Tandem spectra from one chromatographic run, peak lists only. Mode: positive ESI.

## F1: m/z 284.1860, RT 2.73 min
116.1332 66
129.0420 3
142.1721 4
145.1682 3
177.0769 3
178.0953 3
189.1446 3
192.2393 8
207.1080 10
224.1025 10
226.8943 3
238.8144 5
242.1824 4
247.1730 3
248.2755 41
252.2271 15
265.2312 11
266.2673 100
267.2729 32
284.1877 82

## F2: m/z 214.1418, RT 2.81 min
122.1159 9
128.1716 7
158.0430 9
161.0891 3
168.1894 6
178.0766 4
179.2306 12
197.1396 100

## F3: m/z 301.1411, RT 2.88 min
173.1512 4
211.2173 5
219.0135 8
227.2332 3
229.2376 56
241.0103 23
242.2669 4
243.0902 4
244.9980 9
255.0998 24
257.1926 31
258.7694 3
260.2106 6
264.2828 3
268.2717 4
273.3093 4
283.0379 100
284.1369 30

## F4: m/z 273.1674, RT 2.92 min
100.0756 3
118.9374 5
127.1641 4
137.0248 4
145.0462 4
151.1096 5
161.0312 7
170.2033 4
173.0428 4
175.0497 9
176.9979 19
181.0152 3
185.1883 4
186.2030 11
187.0071 5
189.0125 8
199.1881 5
202.0732 3
213.1203 12
214.1217 8
215.0294 31
217.1447 9
218.8543 3
227.2616 14
231.0918 9
237.2112 7
245.2133 34
255.1910 100
256.2008 26
257.0983 14

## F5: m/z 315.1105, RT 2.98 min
85.0615 12
153.1429 7
171.1087 3
187.2273 15
225.2191 6
232.9563 3
241.2644 5
242.1999 5
243.1225 73
243.8269 3
255.1161 100
256.1813 16
261.2318 4
269.1200 7
273.2835 3
283.0425 22
287.1815 10
296.2896 7
297.1782 67
298.1713 6
300.1042 3

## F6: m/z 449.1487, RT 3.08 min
128.9535 4
260.9922 16
328.8328 5
337.0233 52
393.0860 100
449.1443 18

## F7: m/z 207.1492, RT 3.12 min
58.0001 100
89.1129 4
97.0014 4
123.0750 14
133.0968 14
147.1082 6
150.0556 4
151.1493 42
161.1698 24
163.0634 18
164.1153 5
165.0310 16
166.0837 16
171.1713 8
179.2321 6
189.1862 95

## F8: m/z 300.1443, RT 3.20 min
99.0932 11
138.1158 4
141.9425 7
181.1537 6
187.1013 9
197.1827 6
198.8371 9
200.0187 5
212.0870 6
224.2314 4
226.1750 5
227.1631 4
235.2957 5
240.0718 12
241.1301 24
244.1874 3
259.2173 6
265.2060 4
282.2684 25
283.2031 100

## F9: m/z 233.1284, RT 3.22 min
58.0317 19
95.0995 6
117.0028 11
118.0500 3
130.9481 4
133.0310 6
135.1275 7
145.0933 8
147.1624 6
148.1760 100
153.0272 6
162.1538 8
168.9908 15
173.0111 7
177.1204 4
187.1934 26
189.1246 24
191.0910 31
205.1739 25
207.0773 7
215.2065 46

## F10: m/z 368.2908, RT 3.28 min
127.1655 11
128.9535 100
164.9280 41
194.1158 79
194.1937 11
224.1257 38
260.8795 38
266.8775 21
286.8592 19
332.2199 25
339.7021 13

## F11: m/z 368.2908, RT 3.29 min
109.1459 5
123.0924 6
128.9559 12
133.1716 6
144.9347 6
194.2412 72
197.2518 6
224.0772 52
225.1321 12
233.0211 6
238.2126 16
268.1280 19
279.0066 9
281.2939 7
282.9865 20
286.9742 22
287.8025 7
289.0398 6
290.1295 8
292.2005 16
294.2544 5
304.9951 8
306.8790 9
308.1882 9
309.1496 32
311.3734 7
324.0999 9
325.1765 10
325.9510 7
327.0307 6
336.2430 14
341.1828 9
347.9420 9
350.3464 76
351.2466 100
359.7801 8

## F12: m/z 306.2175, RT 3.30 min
112.9654 3
120.9820 65
121.0283 36
126.9197 3
138.9927 100
146.9428 4
148.9884 51
164.9227 49
186.9117 5
205.1241 5
213.0547 18
220.8876 9
226.8861 27
247.9788 3
265.9914 21
271.1679 7
275.9869 10
288.0232 6
288.1938 6
288.8590 9
289.1793 20

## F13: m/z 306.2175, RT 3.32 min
124.0977 4
139.0200 4
152.1452 4
163.9404 4
170.1214 10
185.1904 5
203.1754 5
208.1064 13
217.9161 3
221.1071 17
229.8523 4
238.1335 5
243.2164 6
244.0438 4
247.0252 11
260.2824 6
271.1100 18
278.3165 5
279.1732 4
287.2681 9
288.3110 66
289.1648 100

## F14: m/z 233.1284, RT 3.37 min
58.0190 26
135.0429 4
139.0172 4
148.1295 100
189.2202 3
205.1398 15
215.1895 12

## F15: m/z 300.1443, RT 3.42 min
151.9962 7
163.1454 3
198.0988 10
200.0346 6
201.1656 5
214.8949 12
219.1041 6
220.1647 7
236.2544 4
237.9879 3
239.1387 6
240.2081 11
241.0543 17
242.1373 16
244.2855 10
245.0095 3
253.2510 5
254.2337 12
256.8462 7
281.2028 6
282.1851 39
283.1449 100

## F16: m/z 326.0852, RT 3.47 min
97.0899 3
170.2131 10
182.0998 6
183.1926 8
190.1936 4
191.1212 3
206.1333 4
208.2470 9
209.2643 4
211.1000 4
225.1078 9
227.2219 5
237.1092 4
241.0667 6
253.1964 5
264.0812 3
272.2247 4
273.1372 4
280.2192 10
281.3223 8
283.9641 9
290.2573 22
291.2564 15
293.3436 6
307.2897 34
308.2539 100
309.2499 34

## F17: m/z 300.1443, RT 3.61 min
155.0379 14
164.1797 4
168.1317 9
181.2345 8
183.0959 5
184.1011 5
185.1692 16
191.1748 4
199.0523 10
200.1445 7
206.1350 4
207.1884 11
208.0303 5
210.2589 12
213.1982 10
222.2100 7
225.7854 7
228.2231 15
230.2743 12
237.0651 5
238.1525 6
240.1695 49
241.2294 23
241.9447 10
246.0255 9
257.1791 8
258.2837 17
262.9467 11
268.1336 21
270.1180 8
281.3131 39
282.2686 100
283.2243 87
290.0211 6

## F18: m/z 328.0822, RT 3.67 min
243.0529 6
251.0503 4
253.2523 5
255.1878 100
256.1919 17
273.2437 7
283.2567 4
291.2419 4
292.3445 5
309.2346 61
310.2155 22
311.2786 7

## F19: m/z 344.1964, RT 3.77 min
92.9056 10
103.8607 10
114.1355 9
128.9532 27
135.9781 9
163.1478 21
182.1620 20
189.8454 9
199.1331 63
200.1365 87
217.1441 24
218.1469 23
254.1833 32
262.8984 75
272.1935 52
280.9076 17
283.1891 25
284.1932 100
285.1970 28

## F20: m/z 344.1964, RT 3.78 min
85.0190 10
109.1039 4
199.1049 6
200.0938 7
217.1783 4
221.0899 4
254.2390 6
254.9666 4
259.2424 5
262.9380 7
271.1708 56
272.1859 100
283.3401 10
284.1680 54
285.0815 21
286.1205 73
286.9445 4
290.2170 5
299.7430 4
302.9596 7
306.9898 5
309.1834 5
325.3190 11
326.2180 58
327.1999 40

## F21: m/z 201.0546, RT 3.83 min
114.0738 17
142.1716 8
143.0655 4
145.1682 3
154.1214 4
159.9964 100
171.1566 29
173.1026 36
178.0869 7
182.0611 11
183.1806 25
184.0274 18
198.8678 4

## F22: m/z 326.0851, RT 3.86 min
111.1078 3
123.1309 4
170.0496 4
183.1346 9
199.1294 4
203.1964 4
206.0225 4
208.1741 3
226.1946 3
228.0089 4
238.2079 8
240.8832 9
244.9883 6
253.1455 12
253.9502 4
266.2280 13
267.0101 4
280.2721 5
281.2330 7
281.9926 8
283.2943 5
290.2059 11
293.2466 5
294.2498 5
295.1906 7
299.8458 3
307.1963 13
308.1817 100
309.2643 30
317.1241 7

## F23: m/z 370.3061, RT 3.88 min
135.1482 8
136.1180 3
147.1689 8
148.0545 3
149.1532 4
163.0551 4
175.2268 5
189.0421 13
201.0256 5
203.2429 7
215.1578 3
216.2198 4
219.1179 5
229.2252 4
230.2062 4
243.2331 15
244.2306 4
247.2606 4
257.2532 7
258.2105 7
259.2754 6
260.3157 10
272.3009 5
273.3262 8
274.2466 4
284.8342 6
286.1336 3
306.8318 5
309.9809 4
311.2169 4
312.3467 14
313.2856 5
314.0844 3
334.2693 100
352.1042 11
353.0950 9

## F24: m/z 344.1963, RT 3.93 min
92.0266 18
128.9534 39
144.1039 19
164.9223 15
222.0686 14
244.8452 14
262.8979 100
265.9834 13
280.9084 22
283.1889 21
284.1938 91
285.2070 53
294.1995 14
311.8254 16
332.9100 14

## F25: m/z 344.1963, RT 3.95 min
85.1115 24
125.1242 7
182.1227 13
184.7827 4
190.2065 10
192.1361 5
195.1984 6
196.1429 8
229.0621 4
247.1601 8
251.0894 6
258.9965 16
263.0657 13
264.7878 5
269.0451 6
271.0143 9
272.2080 6
276.2498 6
283.3162 14
284.3007 100
285.2942 65
286.1974 68
286.9266 7
290.7972 5
296.2852 9
299.8943 13
300.9930 8
301.9024 4
303.1287 12
306.9097 11
308.1845 14
309.1149 25
326.2159 66
327.2309 90
327.8721 6
329.0163 4

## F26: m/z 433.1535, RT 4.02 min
215.1893 16
223.0667 7
244.9648 13
279.0755 26
320.9415 51
322.9200 10
335.1234 33
347.8937 3
372.9015 9
374.9629 5
377.0387 100
379.3421 3
387.2274 3
388.1477 3
396.4884 16
397.2942 22
414.4032 16
415.2986 41
416.2954 15
433.1578 30

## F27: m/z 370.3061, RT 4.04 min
95.0922 7
135.1368 13
147.1527 15
148.1399 10
161.1472 30
162.1416 7
163.2102 12
175.1929 23
189.1748 23
190.0222 9
203.1706 13
204.2014 8
205.2451 9
215.2203 13
219.2329 8
229.2529 13
232.2430 8
233.2764 13
243.2449 49
257.2123 15
258.2969 16
280.0420 12
284.9475 14
287.3084 37
288.3205 28
310.0660 14
311.0697 12
312.2157 23
314.3409 8
329.0380 10
332.3182 7
334.3506 100
335.1404 7
352.2558 22
353.1765 22
370.3104 9

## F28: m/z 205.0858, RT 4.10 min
144.9635 3
148.9809 100
161.0235 7
163.9886 4

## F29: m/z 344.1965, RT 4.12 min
85.1178 28
183.1039 11
195.1627 4
196.1646 5
209.2466 7
210.0939 5
225.9279 3
240.1905 5
243.2065 4
263.0027 10
276.1815 3
283.2828 8
284.1124 15
285.1736 100
286.1018 20
287.0916 6
295.2158 8
300.2465 4
301.7169 5
306.9018 4
309.1861 5
324.9469 3
326.1577 44
327.2036 69

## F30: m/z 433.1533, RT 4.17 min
159.0177 3
215.0948 12
223.0434 9
245.0202 12
271.2686 7
279.0372 31
321.0217 35
335.1166 31
377.0703 100
396.3102 6
397.3487 7
414.3400 5
415.3195 13
433.1523 29

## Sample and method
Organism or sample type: Homo sapiens
Study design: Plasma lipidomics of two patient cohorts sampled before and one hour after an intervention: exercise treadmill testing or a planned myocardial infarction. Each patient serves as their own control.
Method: LC-MS positive mode, Orbitrap Velos, CSH column
Material: plasma
Extract: modified Folch chloroform/methanol
Title: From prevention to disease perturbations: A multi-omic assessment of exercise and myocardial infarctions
